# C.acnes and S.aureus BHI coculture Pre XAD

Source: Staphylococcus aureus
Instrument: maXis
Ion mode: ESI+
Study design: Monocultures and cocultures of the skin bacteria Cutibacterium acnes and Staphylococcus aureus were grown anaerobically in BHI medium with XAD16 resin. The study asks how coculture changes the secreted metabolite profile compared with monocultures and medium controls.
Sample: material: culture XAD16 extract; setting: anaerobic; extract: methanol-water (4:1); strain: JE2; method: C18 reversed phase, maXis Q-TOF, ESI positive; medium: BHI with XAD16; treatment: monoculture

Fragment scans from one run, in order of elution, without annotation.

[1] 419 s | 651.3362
440.250 = 12; 343.196 = 5; 326.170 = 6; 309.147 = 14; 245.133 = 4; 244.130 = 25; 230.157 = 13; 229.154 = 100; 213.107 = 6; 212.103 = 43; 195.075 = 10; 184.105 = 10; 177.113 = 11; 167.081 = 8; 147.101 = 5; 133.086 = 18

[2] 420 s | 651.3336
567.340 = 5; 441.255 = 12; 440.249 = 41; 435.250 = 5; 423.223 = 8; 377.216 = 5; 343.198 = 7; 309.179 = 5; 309.145 = 13; 245.129 = 5; 244.130 = 37; 235.151 = 8; 230.159 = 12; 230.111 = 6; 229.154 = 100; 221.140 = 5; 213.107 = 9; 212.102 = 39; 205.141 = 6; 199.095 = 5; 191.126 = 14; 187.112 = 5; 184.110 = 8; 180.107 = 4; 177.111 = 28; 175.115 = 4; 175.099 = 4; 173.121 = 7; 173.099 = 5; 153.105 = 6; 151.084 = 5; 147.101 = 16; 147.075 = 5; 133.086 = 48; 129.092 = 8; 117.092 = 5

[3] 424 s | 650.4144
625.375 = 10; 581.359 = 12; 567.339 = 11; 523.305 = 10; 479.279 = 13; 465.277 = 14; 440.252 = 16; 389.213 = 12; 309.181 = 10; 283.173 = 11; 279.179 = 10; 265.153 = 10; 261.131 = 12; 245.118 = 12; 244.128 = 77; 235.157 = 13; 229.157 = 52; 212.106 = 16; 205.142 = 11; 197.127 = 12; 195.110 = 11; 191.127 = 29; 187.113 = 13; 178.112 = 13; 177.111 = 70; 173.114 = 13; 171.101 = 11; 147.101 = 49; 134.092 = 14; 133.085 = 100; 132.099 = 15; 131.088 = 14; 129.090 = 27; 124.078 = 13; 109.074 = 11; 101.062 = 15

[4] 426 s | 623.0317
623.031 = 98; 558.016 = 34; 541.008 = 12; 540.005 = 100; 478.990 = 4; 477.989 = 42; 475.994 = 22; 457.984 = 8; 455.988 = 19; 415.972 = 13; 413.976 = 17; 393.970 = 22; 353.958 = 4; 351.957 = 6; 331.954 = 10; 290.929 = 4; 289.941 = 6; 287.947 = 5; 269.938 = 5; 133.086 = 6

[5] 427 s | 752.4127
587.253 = 33; 490.160 = 22; 474.167 = 77; 457.139 = 23; 456.156 = 35; 359.139 = 26; 357.177 = 30; 342.199 = 18; 341.123 = 15; 315.130 = 28; 302.171 = 16; 298.103 = 21; 286.140 = 36; 284.163 = 23; 248.107 = 33; 247.075 = 15; 244.127 = 20; 244.092 = 59; 235.154 = 17; 231.079 = 100; 229.156 = 38; 229.118 = 20; 215.133 = 23; 202.120 = 16; 201.125 = 52; 200.103 = 20; 199.184 = 23; 195.111 = 15; 191.127 = 36; 187.145 = 16; 177.112 = 53; 176.036 = 21; 173.131 = 15; 147.102 = 23; 133.086 = 52; 129.099 = 19

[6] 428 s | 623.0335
623.029 = 100; 559.018 = 5; 558.015 = 28; 541.007 = 10; 540.004 = 88; 478.987 = 5; 477.987 = 41; 475.995 = 18; 457.983 = 8; 455.988 = 16; 415.972 = 16; 413.976 = 12; 393.970 = 22; 353.957 = 5; 351.960 = 7; 331.953 = 9; 289.944 = 4; 133.086 = 6

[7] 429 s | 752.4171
587.247 = 30; 490.161 = 25; 475.174 = 25; 474.165 = 98; 457.136 = 23; 456.152 = 29; 359.134 = 18; 342.199 = 17; 315.129 = 27; 302.176 = 29; 298.105 = 24; 286.142 = 18; 284.163 = 30; 248.109 = 32; 244.131 = 28; 244.093 = 55; 231.081 = 100; 230.101 = 16; 229.154 = 25; 229.119 = 39; 227.178 = 18; 217.120 = 16; 215.131 = 21; 213.074 = 17; 201.125 = 56; 200.103 = 34; 199.178 = 34; 195.112 = 15; 191.127 = 20; 177.114 = 54; 175.099 = 24; 173.122 = 17; 161.094 = 16; 147.106 = 22; 133.087 = 54; 129.102 = 38

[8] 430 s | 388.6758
383.191 = 6; 366.160 = 7; 340.149 = 15; 261.119 = 8; 226.121 = 5; 225.122 = 20; 223.142 = 5; 207.114 = 7; 204.104 = 6; 203.103 = 100; 198.132 = 9; 197.128 = 74; 187.068 = 4; 185.094 = 10; 159.076 = 20; 141.062 = 4; 136.076 = 64; 120.083 = 4

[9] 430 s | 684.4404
655.385 = 8; 622.022 = 10; 479.280 = 10; 435.244 = 9; 403.228 = 7; 391.223 = 7; 345.190 = 7; 331.167 = 8; 297.192 = 12; 283.174 = 12; 279.180 = 8; 245.109 = 13; 244.133 = 10; 235.155 = 22; 231.118 = 14; 230.112 = 37; 229.153 = 14; 221.141 = 18; 205.143 = 18; 191.126 = 23; 183.148 = 9; 177.111 = 63; 175.103 = 13; 173.115 = 26; 168.106 = 7; 153.102 = 8; 147.101 = 30; 145.090 = 8; 143.110 = 10; 133.086 = 100; 132.101 = 10; 131.107 = 11; 131.090 = 9; 129.091 = 15; 109.076 = 8; 101.059 = 11

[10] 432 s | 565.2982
560.301 = 6; 559.283 = 13; 469.250 = 9; 468.244 = 29; 446.201 = 14; 356.215 = 7; 344.181 = 5; 339.199 = 10; 284.127 = 8; 245.115 = 4; 243.134 = 4; 231.118 = 12; 230.114 = 100; 227.125 = 6; 226.118 = 35; 221.145 = 5; 221.093 = 34; 213.086 = 12; 194.100 = 9; 193.097 = 60; 191.126 = 5; 186.124 = 8; 177.113 = 17; 147.103 = 6; 133.085 = 20; 133.062 = 8

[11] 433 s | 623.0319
623.032 = 100; 558.016 = 30; 541.008 = 11; 540.006 = 95; 477.989 = 38; 475.992 = 22; 457.986 = 5; 455.987 = 18; 415.972 = 14; 413.978 = 13; 393.970 = 16; 353.953 = 4; 351.961 = 9; 331.955 = 9; 309.954 = 4; 289.943 = 5; 287.947 = 5; 204.975 = 5; 133.086 = 6

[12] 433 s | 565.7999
559.286 = 14; 469.248 = 5; 468.249 = 23; 446.204 = 22; 407.226 = 4; 356.218 = 4; 340.215 = 5; 339.207 = 14; 318.145 = 6; 284.122 = 7; 243.134 = 10; 231.117 = 15; 230.114 = 100; 229.155 = 5; 226.121 = 33; 222.094 = 6; 221.092 = 31; 213.088 = 10; 199.105 = 4; 198.124 = 6; 197.130 = 5; 194.100 = 9; 193.097 = 71; 191.129 = 11; 186.127 = 5; 177.111 = 22; 173.118 = 5; 153.101 = 4; 147.104 = 7; 134.090 = 4; 133.086 = 32; 129.094 = 7; 103.076 = 9

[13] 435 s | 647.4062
581.355 = 15; 523.311 = 17; 509.289 = 14; 449.283 = 12; 377.220 = 11; 340.185 = 14; 315.173 = 12; 301.164 = 14; 263.134 = 17; 245.118 = 13; 239.142 = 14; 235.152 = 25; 230.159 = 12; 230.115 = 14; 229.155 = 54; 221.133 = 17; 217.125 = 18; 211.146 = 16; 205.144 = 13; 202.120 = 13; 201.115 = 15; 199.093 = 16; 193.117 = 14; 191.128 = 42; 182.126 = 12; 178.114 = 14; 177.111 = 62; 173.124 = 13; 168.104 = 16; 161.117 = 12; 158.091 = 14; 147.101 = 46; 133.085 = 100; 131.088 = 18; 129.090 = 42; 101.062 = 16

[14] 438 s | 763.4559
763.464 = 9; 695.483 = 10; 605.318 = 8; 580.306 = 8; 514.257 = 10; 474.280 = 10; 453.186 = 14; 444.233 = 16; 443.231 = 36; 355.234 = 24; 344.184 = 11; 331.150 = 12; 330.150 = 100; 327.240 = 7; 326.207 = 15; 305.182 = 8; 304.158 = 7; 303.156 = 11; 302.153 = 63; 245.114 = 25; 244.130 = 14; 242.186 = 14; 242.147 = 16; 231.078 = 8; 229.155 = 18; 221.135 = 10; 207.130 = 7; 204.137 = 16; 202.119 = 7; 191.124 = 13; 187.130 = 9; 177.110 = 26; 168.108 = 8; 147.100 = 8; 133.085 = 44; 129.101 = 19

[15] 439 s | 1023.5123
1023.515 = 100; 925.511 = 4; 924.504 = 8; 911.412 = 4; 910.429 = 3; 828.422 = 3; 827.416 = 5; 798.330 = 5; 641.310 = 3; 627.219 = 4; 595.347 = 4; 594.332 = 3; 584.323 = 3; 583.322 = 8; 496.272 = 6; 490.141 = 3; 478.102 = 6; 454.222 = 3; 383.227 = 6; 376.183 = 4; 373.210 = 3; 373.164 = 4; 356.209 = 3; 327.169 = 3; 284.130 = 4; 283.130 = 3; 276.129 = 3; 247.131 = 3; 245.113 = 14; 244.130 = 8; 229.153 = 8; 215.136 = 8; 204.123 = 3; 203.103 = 4; 183.151 = 4; 101.060 = 3

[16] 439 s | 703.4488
683.416 = 9; 486.261 = 18; 479.280 = 9; 449.276 = 9; 446.209 = 16; 411.189 = 15; 384.229 = 8; 376.184 = 10; 349.185 = 8; 301.226 = 8; 263.107 = 8; 244.129 = 21; 235.152 = 16; 229.154 = 27; 226.116 = 24; 221.137 = 11; 221.093 = 20; 211.141 = 8; 205.145 = 10; 194.119 = 8; 191.129 = 32; 186.125 = 8; 183.150 = 9; 180.110 = 12; 177.110 = 48; 175.097 = 9; 173.114 = 11; 170.062 = 9; 161.114 = 13; 147.101 = 22; 133.086 = 100; 132.100 = 8; 131.069 = 9; 130.092 = 8; 129.093 = 16; 117.090 = 8

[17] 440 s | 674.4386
655.384 = 9; 625.361 = 11; 537.327 = 13; 493.297 = 15; 474.273 = 11; 473.277 = 11; 435.247 = 10; 421.240 = 11; 377.207 = 11; 351.205 = 18; 347.197 = 10; 326.216 = 11; 302.171 = 11; 253.157 = 10; 249.164 = 14; 246.134 = 10; 244.129 = 16; 235.157 = 14; 229.151 = 20; 221.140 = 13; 199.095 = 13; 199.078 = 9; 193.141 = 10; 191.129 = 48; 189.130 = 10; 183.151 = 10; 177.111 = 74; 173.117 = 12; 173.094 = 10; 153.101 = 15; 147.103 = 33; 133.086 = 100; 131.107 = 13; 129.094 = 23; 117.092 = 9; 101.063 = 10

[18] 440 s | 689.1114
687.270 = 30; 686.262 = 41; 653.410 = 12; 459.187 = 17; 363.148 = 24; 362.148 = 19; 336.157 = 14; 335.153 = 26; 326.208 = 27; 302.171 = 12; 271.171 = 16; 253.161 = 19; 249.168 = 17; 245.116 = 14; 244.126 = 13; 235.149 = 24; 230.115 = 14; 229.155 = 68; 221.139 = 38; 217.083 = 18; 213.112 = 13; 211.148 = 32; 205.142 = 14; 193.111 = 12; 191.130 = 24; 187.109 = 17; 183.153 = 26; 177.113 = 73; 175.096 = 17; 173.118 = 17; 168.106 = 15; 147.100 = 45; 133.087 = 100; 129.091 = 23; 103.073 = 18; 101.062 = 30

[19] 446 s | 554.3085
473.294 = 5; 472.300 = 10; 456.264 = 8; 455.262 = 32; 427.270 = 13; 411.194 = 5; 360.192 = 23; 358.215 = 9; 343.188 = 14; 342.182 = 32; 314.189 = 12; 295.166 = 6; 281.189 = 22; 279.138 = 5; 271.149 = 6; 263.139 = 15; 253.191 = 16; 247.114 = 5; 246.116 = 19; 245.113 = 100; 244.123 = 5; 242.146 = 5; 230.106 = 5; 229.150 = 8; 217.136 = 7; 209.097 = 7; 195.120 = 7; 182.117 = 10; 178.123 = 5; 177.111 = 9; 173.120 = 6; 154.121 = 20; 147.103 = 7; 133.086 = 15; 120.083 = 15; 103.078 = 8

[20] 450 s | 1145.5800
1145.589 = 100; 1072.402 = 3; 1048.539 = 3; 967.238 = 3; 926.489 = 3; 891.467 = 3; 827.469 = 3; 802.335 = 3; 784.327 = 3; 697.246 = 3; 684.220 = 3; 681.347 = 3; 653.351 = 4; 597.291 = 3; 594.306 = 3; 594.053 = 3; 584.316 = 3; 583.324 = 5; 439.222 = 3; 426.198 = 3; 411.188 = 3; 376.180 = 3; 345.193 = 4; 344.182 = 3; 296.171 = 2; 245.128 = 3; 230.113 = 3; 229.162 = 3; 213.104 = 3; 147.072 = 3

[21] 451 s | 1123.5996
927.504 = 6; 926.490 = 11; 781.436 = 19; 780.432 = 25; 669.399 = 10; 654.375 = 10; 653.377 = 28; 652.371 = 80; 624.393 = 6; 585.329 = 8; 584.327 = 24; 583.323 = 57; 568.294 = 7; 541.291 = 6; 540.297 = 27; 539.290 = 100; 512.295 = 11; 511.292 = 28; 486.262 = 6; 472.241 = 29; 455.266 = 15; 455.234 = 7; 454.228 = 18; 393.220 = 11; 392.220 = 52; 345.185 = 13; 344.184 = 74; 342.180 = 6; 338.142 = 5; 314.186 = 13; 310.139 = 5; 296.167 = 7; 295.167 = 53; 247.135 = 9; 229.118 = 6; 227.106 = 10

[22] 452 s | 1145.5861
1145.581 = 100; 1141.430 = 5; 1046.515 = 4; 926.703 = 3; 868.865 = 3; 761.328 = 3; 751.294 = 3; 652.394 = 5; 623.288 = 5; 584.232 = 3; 583.324 = 3; 569.259 = 3; 561.275 = 3; 551.197 = 4; 541.297 = 4; 511.320 = 3; 474.211 = 4; 458.278 = 3; 455.258 = 3; 437.195 = 5; 430.228 = 5; 427.269 = 3; 392.232 = 4; 352.236 = 5; 344.178 = 9; 341.203 = 3; 326.204 = 4; 302.164 = 4; 300.092 = 3; 299.144 = 3; 274.097 = 3; 261.124 = 5; 245.112 = 6; 244.131 = 7; 230.112 = 5; 209.081 = 3

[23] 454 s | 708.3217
708.315 = 64; 649.283 = 6; 648.295 = 34; 588.279 = 13; 528.254 = 11; 496.274 = 4; 468.239 = 6; 438.198 = 30; 437.191 = 100; 408.218 = 6; 365.221 = 5; 348.193 = 8; 331.169 = 5; 320.168 = 4; 308.205 = 4; 296.156 = 5; 292.122 = 5; 267.194 = 4; 266.189 = 30; 264.177 = 5; 245.128 = 6; 244.134 = 7; 230.110 = 6; 229.154 = 11; 221.136 = 4; 197.131 = 4; 196.116 = 4; 183.146 = 5; 183.120 = 4; 177.113 = 8; 169.084 = 4; 143.083 = 4; 133.086 = 4; 117.072 = 5; 116.071 = 11; 103.078 = 4

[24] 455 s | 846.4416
437.192 = 100; 416.209 = 9; 415.210 = 46; 281.138 = 25; 229.158 = 4; 147.066 = 5; 136.084 = 4; 135.081 = 34; 129.056 = 5; 120.090 = 12; 119.087 = 69

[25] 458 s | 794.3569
794.357 = 100; 792.442 = 11; 791.435 = 18; 736.337 = 4; 735.333 = 22; 734.341 = 35; 675.322 = 5; 674.309 = 14; 614.301 = 19; 438.204 = 10; 437.191 = 40; 352.228 = 11; 344.168 = 6; 293.194 = 6; 292.205 = 30; 269.171 = 5; 263.131 = 5; 244.132 = 10; 230.157 = 5; 230.111 = 9; 229.156 = 6; 227.103 = 5; 217.118 = 5; 215.136 = 11; 210.143 = 4; 209.134 = 4; 208.111 = 4; 199.107 = 5; 191.080 = 5; 183.150 = 5; 171.084 = 5; 154.085 = 5; 143.085 = 6; 133.084 = 9; 130.094 = 5; 116.075 = 6

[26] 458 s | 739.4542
737.331 = 7; 478.304 = 11; 474.193 = 6; 473.276 = 8; 459.228 = 7; 438.199 = 26; 437.194 = 100; 371.230 = 6; 365.217 = 7; 361.161 = 7; 360.162 = 34; 342.149 = 7; 332.166 = 31; 326.150 = 15; 314.150 = 8; 302.172 = 6; 296.158 = 7; 272.160 = 13; 268.164 = 6; 249.075 = 7; 248.078 = 10; 247.075 = 78; 244.132 = 12; 242.186 = 6; 230.111 = 6; 229.154 = 9; 229.063 = 6; 219.081 = 14; 218.150 = 7; 194.120 = 6; 177.114 = 8; 176.039 = 19; 147.106 = 11; 133.087 = 11; 129.104 = 16; 120.083 = 9

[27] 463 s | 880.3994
880.393 = 100; 877.441 = 6; 837.033 = 5; 822.369 = 5; 821.375 = 22; 820.376 = 42; 760.352 = 25; 754.288 = 5; 667.268 = 5; 620.328 = 6; 588.211 = 6; 580.294 = 9; 554.226 = 5; 470.282 = 5; 451.263 = 6; 442.293 = 6; 437.210 = 5; 437.180 = 6; 424.177 = 5; 395.252 = 5; 378.242 = 23; 344.187 = 8; 320.123 = 6; 318.220 = 14; 306.154 = 6; 256.145 = 5; 245.112 = 9; 245.075 = 5; 244.128 = 8; 230.116 = 5; 229.157 = 6; 215.135 = 9; 213.079 = 5; 183.146 = 10; 143.084 = 5; 98.059 = 5

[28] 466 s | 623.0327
623.033 = 92; 558.017 = 29; 541.007 = 14; 540.006 = 100; 477.988 = 41; 475.993 = 26; 457.984 = 5; 455.986 = 21; 415.972 = 13; 413.975 = 16; 411.984 = 4; 395.966 = 4; 393.970 = 20; 373.967 = 5; 353.956 = 7; 351.961 = 10; 333.949 = 4; 331.954 = 12; 329.956 = 5; 290.928 = 4; 289.944 = 6; 269.939 = 5

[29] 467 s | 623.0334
623.030 = 93; 559.018 = 6; 558.016 = 33; 541.004 = 12; 540.005 = 100; 478.986 = 5; 477.989 = 39; 475.991 = 25; 457.983 = 6; 455.987 = 20; 415.971 = 16; 413.977 = 14; 395.965 = 4; 393.968 = 25; 373.964 = 4; 353.953 = 6; 352.944 = 4; 351.958 = 10; 333.952 = 6; 331.954 = 12; 329.959 = 4; 291.937 = 4; 290.928 = 5; 289.942 = 10; 287.948 = 5; 125.990 = 4

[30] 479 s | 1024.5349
827.432 = 5; 781.426 = 8; 780.428 = 11; 670.427 = 4; 654.378 = 8; 653.375 = 28; 652.371 = 60; 624.372 = 6; 584.326 = 14; 583.320 = 45; 541.293 = 4; 540.292 = 38; 539.286 = 100; 513.298 = 4; 512.303 = 10; 511.289 = 42; 486.263 = 8; 472.289 = 6; 456.265 = 8; 455.267 = 9; 393.222 = 18; 392.219 = 63; 374.177 = 4; 373.171 = 19; 358.218 = 6; 356.145 = 11; 355.162 = 21; 342.185 = 9; 315.190 = 7; 314.187 = 24; 296.168 = 12; 295.165 = 65; 246.120 = 6; 245.114 = 52; 209.090 = 5; 148.058 = 5

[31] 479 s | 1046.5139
1046.516 = 100; 1032.626 = 2; 917.454 = 2; 828.443 = 2; 827.433 = 2; 802.411 = 2; 790.347 = 1; 775.420 = 1; 669.266 = 1; 659.293 = 1; 653.380 = 1; 652.397 = 2; 635.385 = 2; 600.362 = 2; 585.126 = 2; 553.325 = 2; 539.277 = 2; 530.238 = 4; 409.216 = 2; 393.221 = 1; 373.172 = 2; 360.202 = 2; 344.188 = 2; 274.091 = 1; 246.116 = 2; 245.116 = 3; 238.164 = 1; 230.116 = 2; 229.155 = 2; 215.137 = 2; 214.070 = 1; 203.093 = 1; 116.077 = 3

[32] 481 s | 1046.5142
1046.514 = 100; 843.315 = 3; 828.430 = 3; 827.376 = 2; 802.407 = 2; 798.317 = 3; 781.401 = 3; 641.250 = 2; 638.383 = 2; 634.271 = 2; 596.284 = 2; 583.313 = 2; 537.168 = 2; 530.242 = 4; 392.225 = 2; 373.169 = 3; 355.160 = 4; 342.177 = 2; 332.155 = 2; 312.185 = 2; 310.216 = 2; 308.195 = 4; 294.128 = 2; 276.163 = 2; 274.092 = 2; 254.107 = 3; 245.113 = 5; 244.131 = 3; 241.100 = 2; 229.157 = 3; 227.100 = 3; 215.149 = 2; 203.106 = 4; 187.109 = 3; 183.147 = 2; 120.083 = 3

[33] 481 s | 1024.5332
827.433 = 11; 781.442 = 7; 780.428 = 20; 669.384 = 5; 653.376 = 28; 652.371 = 71; 625.356 = 5; 584.329 = 20; 583.330 = 49; 540.293 = 35; 539.287 = 100; 512.290 = 15; 511.294 = 26; 486.266 = 11; 472.296 = 10; 456.269 = 9; 455.269 = 17; 438.165 = 5; 427.263 = 6; 393.223 = 18; 392.219 = 87; 374.183 = 5; 373.173 = 29; 357.147 = 6; 356.155 = 10; 355.160 = 23; 342.184 = 14; 315.188 = 5; 314.185 = 25; 296.171 = 9; 295.165 = 96; 246.119 = 13; 245.114 = 49; 229.154 = 10; 209.092 = 5; 148.058 = 8

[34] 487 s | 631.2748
631.277 = 10; 571.258 = 6; 457.179 = 6; 356.164 = 10; 339.143 = 7; 328.164 = 6; 313.160 = 8; 283.140 = 9; 276.119 = 10; 264.069 = 6; 259.106 = 7; 258.109 = 14; 256.107 = 6; 255.173 = 6; 255.149 = 7; 245.120 = 5; 241.082 = 11; 240.099 = 6; 231.114 = 8; 230.102 = 17; 229.154 = 17; 229.097 = 100; 225.167 = 7; 223.073 = 8; 215.146 = 7; 213.095 = 7; 211.143 = 12; 199.107 = 7; 197.134 = 6; 195.073 = 8; 184.076 = 29; 183.153 = 7; 183.090 = 12; 176.130 = 8; 147.076 = 14; 103.060 = 6

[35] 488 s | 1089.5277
842.289 = 8; 716.363 = 8; 716.291 = 7; 715.344 = 24; 714.345 = 17; 691.209 = 8; 603.265 = 7; 602.265 = 30; 601.262 = 70; 599.205 = 6; 584.235 = 8; 580.622 = 6; 561.260 = 6; 504.250 = 9; 490.270 = 7; 489.278 = 7; 455.255 = 6; 455.199 = 7; 454.194 = 39; 428.219 = 6; 426.192 = 9; 377.188 = 17; 376.185 = 100; 374.205 = 9; 343.163 = 7; 321.165 = 6; 279.132 = 9; 262.137 = 12; 261.122 = 42; 245.094 = 6; 244.093 = 11; 233.129 = 22; 229.152 = 7; 229.120 = 6; 195.113 = 7; 136.076 = 8

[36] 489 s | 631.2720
485.210 = 7; 459.209 = 5; 440.292 = 5; 356.154 = 4; 344.116 = 4; 275.103 = 5; 258.106 = 14; 256.124 = 4; 255.150 = 7; 242.090 = 5; 241.082 = 14; 240.098 = 6; 231.110 = 7; 230.100 = 24; 229.157 = 11; 229.096 = 100; 223.070 = 5; 219.125 = 6; 211.143 = 5; 199.110 = 6; 195.111 = 6; 188.070 = 8; 185.105 = 6; 185.091 = 6; 184.079 = 18; 183.089 = 6; 147.079 = 7

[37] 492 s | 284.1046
239.099 = 7; 238.093 = 12; 214.066 = 4; 213.067 = 38; 195.060 = 6; 186.075 = 19; 185.071 = 100; 181.072 = 4; 168.062 = 10; 167.060 = 33; 140.048 = 6

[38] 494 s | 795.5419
795.542 = 100; 793.533 = 5; 792.299 = 5; 780.326 = 8; 761.433 = 6; 712.211 = 5; 711.287 = 7; 574.208 = 20; 549.230 = 5; 548.261 = 6; 528.202 = 10; 482.190 = 7; 477.219 = 6; 459.182 = 28; 428.218 = 5; 412.185 = 12; 411.211 = 6; 411.176 = 6; 383.167 = 5; 366.155 = 5; 365.185 = 8; 295.158 = 7; 261.126 = 6; 254.145 = 8; 245.091 = 5; 244.124 = 7; 233.126 = 5; 229.160 = 5; 227.099 = 5; 203.105 = 12; 201.119 = 5; 183.154 = 9; 167.116 = 10; 159.079 = 5; 117.093 = 6; 101.075 = 6

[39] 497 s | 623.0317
623.034 = 89; 559.017 = 5; 558.018 = 30; 541.011 = 13; 540.007 = 100; 478.987 = 6; 477.990 = 38; 475.994 = 27; 457.985 = 7; 455.987 = 21; 415.974 = 14; 413.977 = 15; 395.967 = 6; 393.970 = 21; 373.962 = 6; 353.955 = 6; 351.959 = 9; 333.950 = 4; 331.954 = 10; 291.939 = 5; 290.927 = 5; 289.944 = 7; 287.950 = 6; 125.993 = 5

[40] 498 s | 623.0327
623.033 = 97; 558.016 = 39; 541.009 = 15; 540.006 = 100; 478.988 = 5; 477.988 = 40; 475.993 = 23; 457.984 = 7; 455.988 = 17; 415.974 = 14; 413.976 = 12; 395.963 = 4; 393.970 = 26; 373.965 = 4; 352.947 = 5; 351.957 = 7; 333.951 = 5; 331.953 = 11; 291.938 = 4; 290.927 = 5; 289.946 = 8; 287.949 = 5; 269.939 = 5
